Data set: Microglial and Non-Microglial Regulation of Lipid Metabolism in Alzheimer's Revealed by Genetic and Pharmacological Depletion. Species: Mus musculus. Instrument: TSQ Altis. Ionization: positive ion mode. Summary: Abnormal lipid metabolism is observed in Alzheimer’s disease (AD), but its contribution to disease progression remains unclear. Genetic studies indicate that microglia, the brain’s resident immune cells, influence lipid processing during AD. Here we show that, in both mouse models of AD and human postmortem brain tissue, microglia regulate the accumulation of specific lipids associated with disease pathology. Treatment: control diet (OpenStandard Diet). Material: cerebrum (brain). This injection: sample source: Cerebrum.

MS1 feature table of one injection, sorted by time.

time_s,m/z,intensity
29,990.6,2.7e5
29,994.4,2.3e5
30,942.3,2.7e5
30,689.8,2.6e5
30,625.4,2.2e5
31,826.6,4.3e5
31,987.9,2.6e5
31,945.2,2.2e5
32,746.7,1.3e6
32,751.3,5.9e5
32,913.1,2.4e5
33,687.1,2.9e5
33,648.4,2.6e5
34,598.7,2.2e5
35,734.9,8.2e5
35,706.5,2.9e5
36,869.7,3.4e5
36,720.4,2.9e5
36,879.5,2.8e5
36,924.6,2.5e5
36,906.9,2.5e5
36,995.8,2.4e5
36,923.5,2.3e5
36,973.8,2.3e5
37,718.6,3.4e5
37,599.5,2.5e5
37,639.4,2.4e5
37,973.3,2.3e5
37,649.1,2.2e5
38,826.2,3.9e5
38,573.2,3.7e5
38,971.3,3.2e5
38,874.4,2.8e5
38,889.7,2.7e5
38,860.1,2.6e5
38,912.0,2.5e5
38,920.5,2.4e5
39,752.1,7.3e5
39,688.3,3.2e5
39,898.1,3.0e5
39,599.2,2.7e5
39,986.6,2.5e5
39,929.5,2.5e5
39,934.5,2.4e5
39,904.4,2.3e5
39,864.1,2.3e5
39,985.5,2.2e5
40,865.9,2.7e5
40,886.9,2.7e5
40,545.1,2.6e5
40,997.9,2.5e5
40,703.1,2.3e5
40,925.2,2.3e5
40,950.9,2.2e5
41,691.3,3.5e5
41,895.3,2.9e5
41,942.7,2.6e5
41,915.3,2.6e5
41,529.4,2.6e5
41,550.8,2.4e5
41,920.1,2.4e5
41,937.0,2.4e5
41,952.9,2.3e5
41,927.9,2.2e5
41,910.7,2.2e5
42,860.9,3.2e5
42,934.7,2.6e5
42,911.2,2.3e5
42,958.8,2.3e5
42,948.2,2.3e5
42,970.9,2.2e5
42,884.1,2.2e5
43,687.5,3.1e5
43,603.3,2.2e5
43,979.6,2.2e5
44,956.6,2.7e5
44,859.0,2.2e5
45,572.7,2.9e5
45,994.7,2.4e5
45,551.7,2.2e5
46,963.6,2.7e5
46,928.2,2.6e5
46,633.1,2.4e5
46,867.2,2.4e5
46,934.4,2.2e5
47,877.7,3.0e5
47,929.9,2.5e5
47,967.7,2.4e5
47,875.1,2.4e5
47,932.9,2.3e5
47,875.9,2.2e5
48,601.4,3.1e5
48,911.7,3.1e5
48,872.0,2.7e5
48,958.0,2.5e5
48,926.7,2.2e5
49,896.3,3.2e5
49,631.2,3.2e5
49,901.8,2.6e5
49,661.7,2.4e5
